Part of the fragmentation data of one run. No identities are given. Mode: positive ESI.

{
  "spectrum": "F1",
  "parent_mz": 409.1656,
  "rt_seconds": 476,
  "ms2": {"309.2502": 100,"409.1649": 83,"355.2550": 48,"145.0985": 46,"310.2528": 42,"373.2636": 36,"215.1766": 33,"149.1286": 32,"337.2470": 24,"160.1161": 21,"201.1575": 20,"199.1429": 18,"327.2575": 18,"326.2607": 16,"163.1481": 15,"175.1418": 15,"176.9986": 14,"331.1257": 14,"241.1916": 14,"256.1821": 14,"308.2614": 14,"217.1507": 13,"105.0732": 13,"401.2391": 13,"117.0669": 13,"141.8552": 13,"271.0194": 13,"161.0582": 13,"175.0602": 13,"255.1647": 13,"123.0448": 13,"145.0453": 13,"223.1414": 13,"146.0258": 12,"319.2391": 12,"189.0659": 12}
}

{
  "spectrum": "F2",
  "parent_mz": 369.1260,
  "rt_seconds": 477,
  "ms2": {"177.0512": 100,"145.0258": 77,"253.0807": 22,"285.1065": 22,"161.0567": 18,"117.0321": 12,"149.0566": 10,"151.0730": 10,"146.0304": 10,"225.0862": 8,"136.0496": 7,"178.0541": 7,"137.0571": 7,"175.0716": 5,"219.0604": 4,"254.0838": 4,"221.0532": 4,"118.0348": 3}
}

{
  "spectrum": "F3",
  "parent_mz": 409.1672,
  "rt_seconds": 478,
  "ms2": {"309.2501": 100,"409.1669": 72,"355.2542": 70,"143.0826": 47,"177.0548": 32,"215.1741": 30,"159.1102": 29,"337.2460": 25,"373.2671": 25,"201.1604": 23,"171.1196": 21,"326.2480": 21,"231.1330": 20,"147.1134": 20,"392.2291": 20,"372.2596": 19,"245.1429": 18,"310.2674": 18,"253.0786": 17,"107.0852": 17,"209.1285": 17,"173.1298": 17,"222.0464": 16,"252.7485": 16,"357.0834": 16,"401.7328": 16,"271.1834": 16,"207.1402": 15,"217.0987": 15,"237.1490": 15,"374.2587": 15,"338.2519": 15,"115.9621": 14,"148.1169": 14,"151.1042": 14,"145.1007": 14}
}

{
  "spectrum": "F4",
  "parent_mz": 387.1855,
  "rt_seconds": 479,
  "ms2": {"147.1138": 100,"325.2448": 79,"175.0109": 39,"353.2380": 33,"213.1598": 27,"335.2264": 25,"307.2360": 24,"199.1445": 22,"145.0977": 22,"243.1346": 19,"331.1219": 17,"371.2506": 16,"161.1298": 14,"211.1434": 13,"105.0676": 13,"326.2471": 12,"229.1546": 11,"215.1729": 11,"201.1576": 11,"159.1141": 10,"259.1662": 10,"355.2567": 10,"133.0997": 10,"143.0855": 10,"175.1438": 10,"119.0825": 9,"185.1308": 9,"171.1120": 9,"173.1296": 9,"354.2408": 8,"197.1278": 8,"231.1710": 8,"135.1152": 8,"165.1224": 8,"157.0985": 8,"203.1390": 7}
}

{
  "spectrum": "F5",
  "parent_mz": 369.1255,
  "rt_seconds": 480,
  "ms2": {"177.0514": 100,"145.0261": 69,"253.0809": 23,"161.0566": 21,"285.1054": 21,"117.0318": 14,"178.0540": 12,"149.0568": 10,"146.0303": 10,"136.0493": 10,"151.0722": 8,"137.0568": 8,"225.0850": 7,"219.0604": 7,"254.0843": 5,"175.0715": 4,"151.0354": 3,"134.0346": 3,"213.0496": 3}
}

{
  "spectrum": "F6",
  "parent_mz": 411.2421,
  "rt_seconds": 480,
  "ms2": {"411.2423": 100,"119.0835": 26,"355.2516": 10,"409.1666": 8,"187.1414": 6,"177.0524": 6,"133.0630": 6,"91.0510": 5,"309.2462": 5,"199.1428": 5,"235.0050": 4,"338.2450": 4,"209.0412": 4,"146.1087": 4,"212.1275": 4,"200.9900": 4,"221.1439": 4,"263.1617": 4,"355.0504": 4,"225.1583": 3,"96.0627": 3,"145.0251": 3,"121.0970": 3,"292.2653": 3,"65.9422": 3,"184.0274": 3,"319.0417": 3,"396.2947": 3,"189.0907": 3,"58.9888": 3,"228.1350": 3,"239.0291": 3,"241.1974": 3,"148.0251": 3,"171.0233": 3,"185.0914": 3}
}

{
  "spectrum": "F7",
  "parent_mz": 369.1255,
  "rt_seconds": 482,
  "ms2": {"177.0509": 100,"145.0258": 65,"253.0814": 25,"285.1063": 24,"161.0560": 20,"117.0322": 17,"178.0543": 10,"136.0501": 10,"225.0869": 9,"146.0304": 8,"149.0560": 8,"137.0574": 8,"268.2561": 8,"221.0551": 7,"151.0724": 6,"219.0610": 5,"175.0706": 4,"286.1092": 4,"254.0833": 4,"162.0583": 3}
}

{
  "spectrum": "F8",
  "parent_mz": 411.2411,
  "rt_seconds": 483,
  "ms2": {"119.0840": 100,"411.2407": 25,"135.0809": 15,"91.0515": 7,"107.0839": 6,"409.1781": 6,"145.0257": 6,"355.2622": 5,"117.0678": 5,"177.0527": 5,"407.0684": 5,"178.0542": 5,"267.0565": 4,"409.1539": 4,"124.0257": 4,"107.0495": 4,"288.0191": 4,"105.0680": 4,"127.0739": 4,"219.0686": 3,"133.1037": 3,"217.9801": 3,"285.0556": 3,"149.1385": 3,"310.2633": 3,"396.2846": 3,"111.0481": 3,"133.0608": 3,"107.1133": 3,"151.9922": 3,"233.0859": 3,"139.1082": 3,"161.1288": 3,"195.1155": 3,"264.0522": 3,"295.1024": 3}
}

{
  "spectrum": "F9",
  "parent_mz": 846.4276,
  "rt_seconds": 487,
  "ms2": {"437.1850": 100,"119.0849": 68,"415.2024": 62,"135.0786": 32,"281.1317": 25,"416.2055": 24,"147.0620": 9,"120.0879": 7,"438.1848": 7,"417.2153": 7,"136.0813": 7,"282.1347": 6,"397.1909": 5,"129.0530": 4,"133.0616": 3,"91.0530": 3}
}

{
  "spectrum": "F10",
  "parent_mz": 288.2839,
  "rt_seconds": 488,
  "ms2": {"270.2722": 100,"240.2653": 47,"241.2694": 25,"177.0864": 13,"226.2442": 13,"161.1268": 10,"179.1058": 10,"154.9624": 10,"175.0608": 10,"98.9747": 10,"117.0694": 9,"143.0823": 9,"185.1242": 9,"231.1515": 9,"256.9375": 9,"186.1277": 9,"201.0581": 9,"204.0539": 9,"210.1207": 9,"219.1889": 9,"179.1982": 9,"157.0105": 9,"159.1147": 9,"231.0757": 9,"135.0801": 9,"123.1202": 8,"149.0153": 8,"210.0833": 8,"214.9980": 8,"238.9220": 8,"91.0550": 8,"153.8682": 8,"157.1301": 8,"191.0725": 8,"219.9872": 8,"233.1018": 8}
}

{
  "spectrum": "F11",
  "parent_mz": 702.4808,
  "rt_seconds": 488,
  "ms2": {"288.2831": 100,"270.2735": 74,"289.2866": 31,"271.2752": 24,"437.1842": 20,"252.2649": 13,"438.2321": 8,"119.0846": 8,"109.0970": 7,"337.2216": 7,"240.2641": 7,"415.2079": 7,"304.1176": 6,"226.2479": 6,"285.2438": 6,"147.0515": 5,"154.0925": 5,"292.1232": 5,"288.2158": 5,"272.2802": 5,"310.2280": 5,"457.1826": 5,"224.0953": 5,"236.2534": 5,"360.1896": 5,"97.0943": 5,"318.9785": 5,"386.1076": 5,"449.1852": 5,"488.9679": 5,"310.8901": 5,"402.4430": 5,"700.4885": 5,"207.0805": 4,"233.0715": 4,"351.2597": 4}
}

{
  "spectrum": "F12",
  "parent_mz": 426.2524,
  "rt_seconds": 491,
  "ms2": {"285.2354": 100,"254.2430": 19,"105.0717": 16,"255.2486": 16,"173.1278": 14,"135.0756": 14,"109.1002": 14,"286.2367": 13,"365.2029": 12,"403.1465": 11,"175.0135": 10,"338.2068": 9,"348.2748": 9,"211.2076": 9,"104.1090": 9,"122.0661": 9,"149.1305": 9,"229.2166": 9,"290.0919": 9,"113.9633": 8,"284.2142": 8,"120.0840": 8,"198.0901": 8,"149.0445": 8,"268.1745": 8,"130.9789": 8,"153.0877": 8,"197.1286": 8,"287.1034": 8,"173.0148": 7,"189.1514": 7,"223.1502": 7,"235.1428": 7,"212.2034": 7,"233.0898": 7,"351.6586": 7}
}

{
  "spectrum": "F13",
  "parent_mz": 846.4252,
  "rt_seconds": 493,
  "ms2": {"437.1845": 100,"119.0847": 53,"415.2034": 37,"135.0794": 23,"281.1314": 14,"147.0618": 9,"120.0889": 7,"416.2075": 7,"295.1152": 4,"136.0831": 4,"417.2140": 4,"432.2347": 4,"438.2533": 3,"435.2617": 3,"282.1348": 3,"789.1840": 3,"260.1242": 3,"415.2808": 3,"397.1910": 3}
}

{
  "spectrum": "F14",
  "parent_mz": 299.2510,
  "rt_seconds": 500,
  "ms2": {"282.2734": 100,"252.2637": 46,"264.2621": 39,"135.1133": 23,"163.1465": 17,"108.0889": 16,"283.2741": 16,"284.2827": 14,"265.2642": 13,"71.9906": 13,"225.1243": 13,"83.9609": 12,"107.0879": 12,"174.0837": 11,"271.1805": 11,"235.0694": 11,"169.1261": 11,"173.7849": 11,"204.0140": 11,"133.9665": 11,"190.0845": 10,"213.0914": 10,"282.3399": 10,"100.0762": 10,"161.0460": 10,"130.9628": 10,"139.9962": 10,"175.1107": 10,"206.0947": 10,"266.2798": 10,"203.9800": 10,"235.1334": 10,"283.1526": 10,"138.1000": 9,"142.8896": 9,"170.0709": 9}
}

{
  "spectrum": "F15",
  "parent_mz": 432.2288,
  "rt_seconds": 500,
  "ms2": {"119.0835": 100,"135.0779": 87,"107.0845": 72,"120.0878": 20,"136.0814": 17,"357.2690": 12,"269.1875": 12,"147.0619": 10,"166.0357": 9,"129.0550": 9,"175.0385": 9,"290.1170": 9,"318.9712": 9,"57.9675": 8,"140.0197": 8,"112.0509": 8,"187.1689": 8,"103.0569": 8,"411.1761": 7,"143.0877": 7,"127.0437": 7,"188.1028": 7,"294.1377": 7,"146.0336": 7,"162.9172": 7,"249.0870": 7,"108.0855": 7,"165.0307": 7,"193.1230": 7,"258.0282": 7,"93.0650": 7,"281.1324": 7,"329.1402": 7,"88.0250": 7,"117.0328": 7,"137.0927": 7}
}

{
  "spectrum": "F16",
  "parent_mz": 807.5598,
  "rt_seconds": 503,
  "ms2": {"415.2752": 100,"416.2764": 30,"433.2850": 13,"357.2713": 7,"417.2835": 5,"434.2872": 4}
}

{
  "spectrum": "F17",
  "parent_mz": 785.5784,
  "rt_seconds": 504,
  "ms2": {"357.2723": 100,"358.2751": 27,"339.2610": 10,"375.2817": 5,"243.2059": 4,"321.2511": 4,"221.1490": 3,"359.2782": 3,"215.1748": 3}
}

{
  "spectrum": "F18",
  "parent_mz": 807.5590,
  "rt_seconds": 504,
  "ms2": {"415.2740": 100,"416.2775": 30,"413.2579": 13,"433.2838": 12,"357.2714": 7,"417.2772": 5,"434.2897": 5,"358.2750": 3}
}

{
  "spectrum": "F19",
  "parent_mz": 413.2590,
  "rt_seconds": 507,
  "ms2": {"119.0840": 100,"135.0779": 20,"413.2575": 20,"107.0841": 13,"120.0874": 8,"133.0626": 7,"117.0677": 5,"104.0604": 5,"135.1160": 3,"91.0535": 3,"357.2744": 3}
}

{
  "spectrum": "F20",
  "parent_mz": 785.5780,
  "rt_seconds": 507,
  "ms2": {"357.2726": 100,"358.2745": 25,"355.2580": 11,"339.2609": 9,"373.2635": 9,"359.2767": 5,"215.1761": 4,"375.2838": 4,"321.2518": 4,"195.1329": 4,"356.2607": 4,"247.1634": 3}
}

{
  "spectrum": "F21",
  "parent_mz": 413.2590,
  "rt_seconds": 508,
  "ms2": {"119.0844": 100,"413.2578": 26,"135.0791": 21,"107.0836": 17,"120.0886": 7,"133.0629": 5,"357.2696": 5,"91.0535": 4,"147.1143": 4,"358.2756": 4,"355.2584": 4,"104.0598": 4,"135.1159": 4,"105.0693": 3,"187.1121": 3}
}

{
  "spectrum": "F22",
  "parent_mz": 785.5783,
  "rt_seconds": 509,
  "ms2": {"357.2725": 100,"358.2759": 29,"339.2609": 12,"355.2584": 9,"373.2666": 7,"135.1143": 6,"359.2789": 5,"221.1490": 5,"229.1898": 5,"356.2577": 5,"215.1749": 5,"243.2048": 5,"203.1768": 4,"175.1469": 4,"321.2487": 4,"261.1763": 3,"337.2492": 3,"247.1663": 3,"195.1335": 3,"181.1217": 3,"375.2817": 3,"340.2633": 3}
}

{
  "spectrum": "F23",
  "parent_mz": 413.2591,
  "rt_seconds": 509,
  "ms2": {"119.0846": 100,"135.0790": 22,"107.0853": 13,"413.2587": 8,"120.0879": 6,"91.0543": 4,"133.0624": 4,"358.2747": 4,"357.2719": 4}
}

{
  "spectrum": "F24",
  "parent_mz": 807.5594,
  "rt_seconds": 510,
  "ms2": {"415.2729": 100,"413.2588": 53,"416.2782": 35,"414.2581": 21,"437.1826": 10,"433.2779": 10,"438.1863": 9,"357.2705": 6,"434.2841": 5,"391.1046": 5,"417.2723": 5,"449.2538": 5,"355.2508": 4,"265.1322": 4,"155.0667": 4,"397.2722": 3,"390.1925": 3,"339.2651": 3,"413.1158": 3,"399.3351": 3,"358.2743": 3,"392.2479": 3,"505.7285": 3}
}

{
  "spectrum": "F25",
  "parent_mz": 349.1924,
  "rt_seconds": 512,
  "ms2": {"349.1931": 100,"123.0457": 19,"204.9467": 13,"181.9925": 13,"193.0920": 12,"113.0929": 11,"111.1189": 11,"275.1364": 11,"163.0808": 11,"245.0725": 11,"109.0646": 11,"109.0988": 11,"149.1174": 11,"216.0517": 10,"198.0286": 10,"314.7012": 10,"107.0809": 10,"149.0519": 10,"121.0996": 10,"240.9390": 10,"257.1259": 10,"291.2341": 10,"172.9111": 9,"180.1579": 9,"347.2520": 9,"250.0609": 9,"297.9242": 9,"311.0447": 9,"235.1033": 9,"305.0789": 9,"231.1700": 9,"304.9123": 9,"135.1149": 9,"188.0541": 9,"208.9586": 9,"229.1044": 9}
}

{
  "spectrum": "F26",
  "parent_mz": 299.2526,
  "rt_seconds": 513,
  "ms2": {"284.2896": 100,"254.2772": 62,"282.2728": 37,"264.2605": 29,"266.2772": 25,"107.0874": 25,"105.0685": 20,"229.1071": 18,"93.0684": 17,"252.2655": 16,"134.1509": 14,"172.0679": 13,"145.0292": 12,"169.1238": 12,"237.0763": 12,"191.1759": 12,"211.0960": 12,"269.1032": 12,"248.1221": 12,"47.9561": 12,"170.0997": 12,"109.1007": 11,"122.1057": 11,"137.0611": 11,"180.0456": 11,"216.0838": 11,"266.1246": 11,"207.1122": 11,"240.2977": 11,"259.1171": 11,"222.1330": 11,"267.0398": 11,"284.1172": 11,"175.1399": 11,"216.1043": 11,"218.9950": 11}
}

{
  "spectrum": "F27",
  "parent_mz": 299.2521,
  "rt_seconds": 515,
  "ms2": {"254.2797": 100,"284.2896": 95,"266.2798": 76,"282.2701": 18,"240.2678": 18,"95.0843": 13,"252.2637": 12,"211.0959": 12,"229.1030": 12,"109.1029": 11,"284.1540": 9,"91.0519": 9,"284.3329": 8,"208.9384": 7,"119.0828": 7,"187.1121": 7,"123.1122": 7,"203.1153": 7,"157.1103": 7,"151.0704": 6,"182.9187": 6,"212.2267": 6,"121.0996": 6,"163.1518": 6,"197.0396": 6,"262.1188": 6,"109.0645": 6,"137.1355": 6,"151.1437": 6,"241.9427": 6,"139.0713": 6,"171.0784": 6,"177.0404": 6,"274.9121": 6,"145.0100": 6,"211.1508": 6}
}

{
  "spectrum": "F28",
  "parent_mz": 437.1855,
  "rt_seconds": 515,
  "ms2": {"437.1850": 100,"299.2528": 74,"303.1141": 20,"435.2597": 9,"155.0052": 9,"119.0832": 8,"141.0543": 7,"282.1276": 7,"383.3221": 6,"216.0603": 6,"112.9893": 6,"124.0151": 6,"268.2561": 5,"365.9277": 5,"235.1885": 5,"235.1221": 5,"178.0851": 5,"229.0771": 5,"366.1337": 5,"184.0333": 5,"352.1660": 5,"253.9070": 5,"299.3206": 5,"239.1250": 5,"263.0786": 5,"281.1163": 5,"325.8025": 5,"196.0948": 5,"114.0609": 4,"133.0618": 4,"228.9809": 4,"253.0873": 4,"421.5050": 4,"259.7491": 4,"281.1498": 4,"336.2903": 4}
}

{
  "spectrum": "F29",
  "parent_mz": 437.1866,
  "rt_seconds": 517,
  "ms2": {"299.2518": 100,"437.1883": 98,"268.2576": 19,"303.1183": 13,"304.1210": 12,"155.0097": 10,"300.2588": 8,"177.0502": 7,"273.2153": 7,"350.1812": 6,"435.2614": 6,"243.2271": 6,"145.1026": 5,"133.1002": 5,"197.1265": 5,"216.0595": 5,"225.2201": 5,"357.2714": 5,"173.0148": 5,"137.0513": 4,"383.3235": 4,"148.0733": 4,"355.8391": 4,"239.1194": 4,"102.8536": 4,"152.0568": 4,"97.0632": 4,"151.0365": 4,"153.0831": 4,"253.0879": 4,"313.2020": 4,"195.0417": 4,"344.1554": 4,"161.0894": 4,"161.1310": 4,"220.0556": 4}
}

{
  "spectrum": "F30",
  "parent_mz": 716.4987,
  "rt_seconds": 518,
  "ms2": {"284.2894": 100,"302.2999": 89,"303.3009": 26,"437.1946": 16,"323.2430": 13,"266.2785": 13,"282.2818": 12,"357.2842": 11,"601.3373": 11,"368.1487": 11,"285.2939": 10,"199.1185": 10,"151.1268": 9,"95.0833": 9,"150.0901": 9,"166.0850": 9,"504.2867": 9,"247.1685": 9,"349.1961": 9,"177.0472": 8,"568.5157": 8,"267.2904": 8,"113.0635": 8,"484.2381": 8,"304.2051": 8,"377.1544": 8,"694.9564": 8,"96.8871": 8,"419.2726": 8,"446.5153": 8,"381.2651": 8,"633.2028": 7,"271.2993": 7,"133.0643": 7,"331.2434": 7,"430.2226": 7}
}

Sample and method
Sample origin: Homo sapiens
MS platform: maXis
Study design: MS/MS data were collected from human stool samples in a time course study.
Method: maXis instrument, MS/MS
Material: stool
Title: Human Stool Study from Human Stool
